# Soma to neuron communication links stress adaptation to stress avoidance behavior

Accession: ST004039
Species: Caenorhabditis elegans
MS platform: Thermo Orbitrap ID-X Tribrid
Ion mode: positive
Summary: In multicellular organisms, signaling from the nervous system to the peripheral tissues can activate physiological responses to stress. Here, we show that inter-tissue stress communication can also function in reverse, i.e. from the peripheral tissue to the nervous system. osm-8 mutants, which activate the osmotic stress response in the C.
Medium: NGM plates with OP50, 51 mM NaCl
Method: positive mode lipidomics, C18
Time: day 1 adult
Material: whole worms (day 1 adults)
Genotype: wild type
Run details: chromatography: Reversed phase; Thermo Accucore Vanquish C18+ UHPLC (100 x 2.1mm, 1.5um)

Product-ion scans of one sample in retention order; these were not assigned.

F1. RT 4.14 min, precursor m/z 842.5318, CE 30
s >33%:
184.0732
w <8%:
185.0766

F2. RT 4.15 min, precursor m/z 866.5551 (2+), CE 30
s >33%:
216.1228, 866.5569
m 8-33%:
166.1590, 184.0732, 184.1695, 202.1075, 284.1861, 285.1812, 298.2008, 385.2698, 485.2856, 499.3017, 617.9063, 618.4059, 658.9479, 715.9621, 716.4598, 759.4928, 759.9952, 768.4629, 1151.7347, 1434.9062, 1435.9071, 1548.9535, 1549.9406
w <8%:
367.2600, 659.4482, 674.9241

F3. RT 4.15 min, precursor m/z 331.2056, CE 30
s >33%:
331.2058
m 8-33%:
119.0854, 140.1253, 222.8438, 236.8574, 306.7031

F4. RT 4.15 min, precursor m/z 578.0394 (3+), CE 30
s >33%:
202.1071, 216.1230, 334.7271, 578.0404
m 8-33%:
184.1694, 284.1851, 284.6840, 285.1828, 325.7227, 335.2303, 375.7668, 391.7455, 392.2466, 426.2736, 476.3154, 476.8190, 485.2843, 506.6649, 506.9989, 507.3361, 533.3325, 585.3765, 699.4130, 717.9615, 718.4629, 768.4662, 868.5531, 982.5818

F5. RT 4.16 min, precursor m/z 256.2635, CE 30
s >33%:
256.2629
m 8-33%:
169.9864
w <8%:
129.6648

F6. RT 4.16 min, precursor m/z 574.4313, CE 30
s >33%:
74.0964, 75.9048, 88.1122, 184.9398

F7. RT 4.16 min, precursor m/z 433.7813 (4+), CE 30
s >33%:
202.1073, 207.5887

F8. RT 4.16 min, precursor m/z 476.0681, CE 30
s >33%:
59.0605, 74.0966, 88.1124, 102.0911, 123.1169, 145.0541, 193.1360, 202.1076, 334.7273, 341.9567, 433.2708
m 8-33%:
359.4420

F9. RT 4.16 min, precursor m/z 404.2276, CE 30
s >33%:
88.1119
m 8-33%:
62.8963, 183.9637, 195.1843

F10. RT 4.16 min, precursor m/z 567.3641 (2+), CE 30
s >33%:
202.1072, 526.3242, 526.8257, 567.3650
m 8-33%:
123.1170, 284.6851, 285.1824, 325.7213, 384.7357, 425.7762, 426.2732, 426.7731, 527.3233, 768.4640
w <8%:
118.9853, 405.8803, 485.2788, 850.5607, 1011.6160

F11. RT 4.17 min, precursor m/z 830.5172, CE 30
s >33%:
184.0731
w <8%:
184.0522

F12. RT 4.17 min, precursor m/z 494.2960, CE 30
s >33%:
56.9100, 97.0648, 150.0839, 162.1141, 276.8539

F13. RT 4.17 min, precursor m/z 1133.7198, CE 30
s >33%:
1051.6414, 1133.7198
m 8-33%:
166.1595, 202.1073, 285.1801
w <8%:
123.1163, 125.9702, 245.1505, 284.1860, 324.2188, 367.2591, 485.2864, 567.3643, 568.3588, 650.4453, 655.4005, 768.4611, 850.5435, 851.5403, 893.5881, 933.6172, 1052.6470

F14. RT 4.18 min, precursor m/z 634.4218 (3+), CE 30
s >33%:
184.0730, 476.3163, 634.4203
m 8-33%:
184.1697, 202.1077, 284.1851, 284.6853, 285.1837, 325.7229, 334.7265, 375.7668, 376.2659, 426.2716, 476.8149, 485.2883, 534.0267, 534.3639, 567.3652, 585.3814, 601.3818, 768.4647, 860.0576, 868.5519, 869.5566, 1151.7269
w <8%:
302.1966, 326.2242, 477.3201

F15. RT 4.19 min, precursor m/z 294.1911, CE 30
s >33%:
52.9390, 117.8534, 119.0272, 119.8645

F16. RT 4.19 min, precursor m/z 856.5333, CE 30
s >33%:
184.0732
w <8%:
185.0774

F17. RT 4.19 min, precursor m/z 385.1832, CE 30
s >33%:
59.0604, 72.9639, 88.1121, 95.0282, 97.0647, 123.0812, 324.3277

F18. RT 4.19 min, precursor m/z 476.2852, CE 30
s >33%:
59.0602, 88.1116, 102.0914, 123.1170, 124.8917, 202.1079, 284.6838, 390.8121, 474.3384
m 8-33%:
64.0622, 109.0793

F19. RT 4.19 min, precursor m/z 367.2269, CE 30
s >33%:
53.0643, 72.6598, 87.3720, 89.6200, 97.0637, 111.7434, 129.7995

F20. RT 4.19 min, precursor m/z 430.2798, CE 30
s >33%:
88.1120, 102.1281
m 8-33%:
65.8844, 77.1123, 129.8510, 133.9357, 400.6766

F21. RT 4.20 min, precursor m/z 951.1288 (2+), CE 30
s >33%:
184.1695, 951.1295
m 8-33%:
166.1590, 202.1064, 285.1802, 302.1963, 385.2686, 658.9438, 659.4461, 759.4943, 759.9991, 800.5327, 801.0368, 801.5322, 901.0837, 901.5804, 952.6334, 1434.9243, 1435.9155, 1718.1102, 1719.1085
w <8%:
284.1863, 367.2595, 485.2847, 617.9064, 668.4468, 1151.7355, 1152.7303

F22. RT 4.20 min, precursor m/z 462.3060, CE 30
s >33%:
59.0602, 88.1121, 102.1282, 277.2498

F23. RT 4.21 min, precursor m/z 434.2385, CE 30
s >33%:
81.0695, 88.1120, 123.1172, 216.1206
m 8-33%:
380.9327

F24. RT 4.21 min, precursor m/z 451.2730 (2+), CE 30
s >33%:
120.0572, 123.1168, 216.1229
m 8-33%:
97.2003, 99.8422, 122.0542, 202.1077, 284.1866, 325.7999, 343.7095, 344.2133, 405.6095, 485.2866, 699.4086

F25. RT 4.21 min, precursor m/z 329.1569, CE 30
s >33%:
70.8337, 81.6166, 88.3778, 89.6542, 97.4056, 110.1748, 137.0570, 190.7254, 329.1574

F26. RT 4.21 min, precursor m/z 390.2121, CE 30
s >33%:
65.5864, 83.0679, 88.1118, 100.5808, 115.7079, 149.0236, 330.5634, 339.6001

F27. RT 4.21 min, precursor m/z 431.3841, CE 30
s >33%:
59.0603, 88.1121
m 8-33%:
71.1057

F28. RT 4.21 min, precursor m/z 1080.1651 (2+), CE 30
s >33%:
216.1229, 1080.1801
m 8-33%:
166.1594, 168.9692, 184.1696, 186.9928, 202.1076, 284.1865, 285.1820, 298.2019, 302.1967, 367.2614, 385.2697, 485.2876, 499.3058, 567.0662, 568.3665, 787.9844, 873.0495, 930.0754, 973.1154, 973.6006, 1693.0132, 1863.1603
w <8%:
195.8246, 222.8969, 629.3296

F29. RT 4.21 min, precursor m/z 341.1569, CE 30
s >33%:
62.0064, 71.0662, 208.1668, 209.0777, 341.1553

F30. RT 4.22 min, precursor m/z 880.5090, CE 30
s >33%:
184.0729, 651.3981, 697.4437, 775.3937
m 8-33%:
146.9821, 542.2999, 679.4328, 821.4583, 834.4739
w <8%:
185.0769, 227.2692, 586.6769, 652.4094

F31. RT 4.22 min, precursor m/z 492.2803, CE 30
s >33%:
59.0602, 88.1119, 95.0854, 97.0649, 367.1151, 453.0437

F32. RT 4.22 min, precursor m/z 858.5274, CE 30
s >33%:
184.0733

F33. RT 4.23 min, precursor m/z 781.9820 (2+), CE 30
s >33%:
216.1228, 781.9821
m 8-33%:
166.1588, 184.0734, 202.1074, 217.1264, 284.1852, 284.6830, 285.1824, 298.2012, 391.7444, 485.2841, 499.3013, 533.3337, 533.8340, 574.3735, 574.8757, 581.3766, 674.9200, 675.4244, 699.4038, 982.5827, 1265.7570, 1266.7627
w <8%:
325.7224, 392.2452, 675.9268, 983.5988

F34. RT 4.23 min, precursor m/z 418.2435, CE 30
s >33%:
64.0096, 74.0963, 88.1119, 93.0708, 277.9989

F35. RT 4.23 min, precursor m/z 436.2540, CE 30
s >33%:
51.2562, 55.3624, 56.3512, 74.0966, 93.6496, 100.2932, 101.7977, 180.2740, 243.5971, 315.0317

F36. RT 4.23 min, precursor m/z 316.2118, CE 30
s >33%:
52.9501, 88.1127, 102.0912, 281.1395, 316.2134

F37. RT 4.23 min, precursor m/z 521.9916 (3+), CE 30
s >33%:
202.1081, 216.1234, 284.6841, 391.7442, 521.9927
m 8-33%:
159.0660, 203.1102, 207.1016, 217.1266, 250.1517, 260.7258, 284.1858, 285.1824, 291.0916, 392.2463, 392.7463, 450.2816, 450.6202, 450.9551, 485.2885, 633.3870, 633.8879, 699.4052

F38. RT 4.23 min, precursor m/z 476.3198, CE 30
s >33%:
59.0602, 88.1120, 123.1169, 184.1711, 202.1079
m 8-33%:
167.9404

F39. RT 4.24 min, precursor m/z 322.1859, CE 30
s >33%:
55.0544, 57.6607, 61.8395, 65.1158, 68.4338, 89.2654, 102.6051, 121.6020

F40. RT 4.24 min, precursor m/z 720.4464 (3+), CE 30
s >33%:
184.0735, 720.4443
m 8-33%:
166.1600, 184.1703, 193.9308, 202.1084, 216.1235, 218.1981, 285.1832, 375.7653, 472.4173, 476.3166, 485.2863, 605.3649, 989.0899, 1012.6309, 1872.7568, 2077.1245

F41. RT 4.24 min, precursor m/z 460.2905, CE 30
s >33%:
88.1119, 119.0855
m 8-33%:
64.2844

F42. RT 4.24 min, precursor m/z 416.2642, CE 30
s >33%:
88.1120, 119.0857, 156.0746, 292.7441, 305.8680

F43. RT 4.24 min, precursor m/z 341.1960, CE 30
s >33%:
67.1973, 75.3481, 77.4370, 159.2752, 173.9654, 209.0799

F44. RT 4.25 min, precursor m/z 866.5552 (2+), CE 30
s >33%:
184.1693, 216.1227, 866.5553
m 8-33%:
166.1588, 202.1071, 285.1809, 298.2010, 385.2694, 485.2856, 499.3012, 617.9055, 658.9447, 715.9604, 716.4615, 759.4948, 759.9952, 1151.7294, 1434.9102
w <8%:
184.0732, 284.1853, 367.2589, 517.3551, 618.4060, 674.9219, 768.4627, 816.5101, 1265.7633, 1435.9053

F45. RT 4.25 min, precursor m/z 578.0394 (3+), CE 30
s >33%:
216.1231, 578.0401
m 8-33%:
166.1590, 184.1693, 202.1071, 284.1848, 284.6834, 285.1829, 325.7233, 334.7280, 375.7667, 391.7448, 392.2453, 426.2708, 476.3174, 476.8181, 485.2865, 506.6646, 507.0020, 507.3343, 544.6762, 545.0087, 567.3618, 585.3746, 699.4061, 717.9573, 868.5496, 982.5807

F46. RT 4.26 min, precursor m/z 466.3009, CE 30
s >33%:
59.0604, 63.8092, 82.4782, 84.2044, 88.1120, 121.9517, 172.4738

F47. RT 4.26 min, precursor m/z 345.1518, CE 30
s >33%:
52.9564, 59.0605, 75.1064, 88.1122, 95.0413, 123.0421, 166.0615, 194.2209, 321.2657

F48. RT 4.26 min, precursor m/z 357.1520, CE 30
s >33%:
59.0603, 72.9691, 73.0835, 88.1119, 206.0010, 209.0780

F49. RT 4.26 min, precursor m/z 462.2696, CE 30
s >33%:
88.1121, 102.1273
m 8-33%:
75.1137, 187.7702

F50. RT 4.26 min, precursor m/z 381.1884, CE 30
s >33%:
97.1011, 137.1331, 184.1293, 381.1877

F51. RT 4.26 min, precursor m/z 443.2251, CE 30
s >33%:
85.0279
m 8-33%:
59.0603, 88.1116
